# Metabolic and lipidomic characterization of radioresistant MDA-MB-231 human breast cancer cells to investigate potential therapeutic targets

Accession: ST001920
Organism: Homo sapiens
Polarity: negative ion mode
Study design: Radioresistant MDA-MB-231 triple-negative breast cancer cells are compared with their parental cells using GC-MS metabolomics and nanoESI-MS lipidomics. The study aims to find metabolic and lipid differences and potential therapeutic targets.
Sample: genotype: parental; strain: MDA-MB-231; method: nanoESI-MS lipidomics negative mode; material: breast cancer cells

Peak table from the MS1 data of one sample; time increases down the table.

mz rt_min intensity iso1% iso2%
569.2 1.10 2.6e3 - -
846.5 1.10 2.6e3 - -
626.2 1.10 2.3e3 - -
818.5 1.10 5.3e3 - -
1064.6 1.10 3.5e3 - -
569.3 1.10 2.8e3 - -
791.5 1.10 2.7e3 - -
722.5 1.10 2.6e3 - -
820.5 1.10 2.5e3 79 -
1064.2 1.10 2.5e3 - -
793.5 1.10 2.4e3 - -
719.8 1.10 2.3e3 - -
595.2 1.10 5.7e3 - -
761.7 1.10 4.5e3 - -
820.6 1.10 2.6e3 75 -
806.2 1.10 3.4e3 - -
790.0 1.10 3.4e3 - -
835.0 1.10 3.3e3 - -
745.7 1.10 2.6e3 - -
718.6 1.11 4.6e3 - -
888.6 1.11 4.1e3 - -
592.3 1.11 4.0e3 - -
758.5 1.11 3.9e3 - -
580.0 1.11 3.5e3 - -
597.7 1.11 2.5e3 - -
794.5 1.11 2.4e3 - -
616.1 1.11 5.7e3 - -
556.9 1.11 5.4e3 - -
582.3 1.11 5.4e3 - -
534.4 1.11 4.9e3 - -
583.5 1.11 4.5e3 - -
831.7 1.11 3.9e3 - -
631.2 1.11 3.0e3 - -
512.2 1.11 3.0e3 - -
576.9 1.11 2.9e3 - -
838.4 1.11 2.7e3 - -
750.6 1.11 2.6e3 62 -
590.6 1.11 2.6e3 - -
533.0 1.11 2.4e3 - -
844.4 1.11 2.8e3 - -
886.6 1.11 5.2e3 - -
861.6 1.11 4.4e3 - -
784.8 1.11 3.9e3 - -
883.7 1.11 2.9e3 88 -
583.7 1.12 6.4e3 - -
611.0 1.12 5.8e3 - -
578.2 1.12 5.4e3 - -
579.2 1.12 4.2e3 - -
810.6 1.12 3.8e3 74 -
805.7 1.12 3.7e3 - -
832.6 1.12 3.5e3 - -
716.6 1.12 2.7e3 - -
774.6 1.12 2.5e3 - -
640.5 1.12 3.4e3 - -
533.2 1.12 3.4e3 - -
550.3 1.12 3.4e3 - -
834.8 1.12 3.3e3 - -
805.2 1.12 3.0e3 - -
813.5 1.12 2.6e3 - -
865.6 1.12 2.4e3 - -
886.6 1.12 6.1e3 - -
556.7 1.12 3.5e3 - -
748.6 1.12 4.9e3 59 -
632.0 1.12 3.8e3 - -
719.6 1.12 3.1e3 73 -
599.8 1.12 2.8e3 - -
1040.1 1.12 2.7e3 - -
589.5 1.12 2.5e3 - -
1037.5 1.12 2.4e3 - -
778.5 1.12 2.4e3 - -
888.6 1.13 4.4e3 - -
1065.4 1.13 3.2e3 - -
750.5 1.13 3.0e3 - -
580.3 1.13 3.0e3 - -
612.5 1.13 5.5e3 - -
759.4 1.13 5.3e3 - -
809.0 1.13 4.8e3 - -
819.5 1.13 4.0e3 - -
863.3 1.13 2.8e3 - -
581.7 1.13 2.7e3 - -
837.5 1.13 2.7e3 73 -
883.7 1.13 2.3e3 - -
758.0 1.13 4.9e3 - -
593.6 1.13 3.9e3 - -
790.6 1.13 3.8e3 - -
614.1 1.13 3.6e3 - -
774.7 1.13 3.1e3 - -
831.4 1.13 2.9e3 - -
766.5 1.13 2.5e3 - -
578.1 1.13 4.6e3 - -
834.4 1.13 3.3e3 - -
1038.6 1.13 3.1e3 - -
1062.9 1.13 2.9e3 - -
615.2 1.13 2.8e3 - -
830.4 1.13 2.6e3 - -
1088.7 1.13 2.5e3 - -
836.5 1.13 4.7e3 - -
591.6 1.13 3.6e3 - -
818.1 1.13 3.0e3 - -
792.5 1.13 2.9e3 - -
